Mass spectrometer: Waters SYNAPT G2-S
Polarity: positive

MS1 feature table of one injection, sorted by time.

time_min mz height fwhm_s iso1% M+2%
4.60 137.988 2.3e3 106 - -
4.60 217.105 1.0e3 172 - -
4.60 120.081 8.8e2 37 - -
4.60 250.900 7.6e2 70 - -
4.60 219.033 5.8e2 25 - -
4.68 165.091 3.2e3 24 - -
4.68 427.233 3.1e3 17 - -
4.68 229.086 2.6e3 17 - -
4.68 395.253 2.5e3 25 - -
4.68 487.218 2.1e3 17 - -
4.68 501.211 1.7e3 20 - -
4.68 194.119 1.3e3 54 - -
4.68 471.221 1.3e3 13 - -
4.68 159.957 8.6e2 70 - -
4.68 214.986 8.5e2 25 - -
4.74 251.164 2.3e3 20 - -
4.74 427.195 9.7e2 74 - -
4.74 465.173 9.3e2 25 - -
4.74 125.987 9.1e2 184 - -
4.74 221.049 6.2e2 57 - -
4.74 441.208 5.7e2 32 - -
4.74 196.976 5.2e2 40 - -
4.82 385.146 3.8e3 37 22 -
4.82 203.107 3.2e3 12 - -
4.82 318.227 2.6e3 24 - -
4.82 427.157 1.7e3 20 - -
4.82 286.922 1.5e3 25 - -
4.82 349.096 1.3e3 28 - -
4.82 181.933 5.7e2 72 - -
4.82 309.937 4.1e2 40 - -
4.88 405.115 1.9e3 15 - -
4.88 370.222 1.8e3 24 - -
4.88 467.191 1.4e3 37 - -
4.88 300.122 1.1e3 28 - -
4.88 219.174 1.0e3 17 - -
4.88 153.020 1.0e3 12 - -
4.88 293.149 7.9e2 15 - -
4.88 389.117 4.5e2 24 - -
4.88 209.929 4.1e2 20 - -
4.94 289.102 3.7e3 24 - -
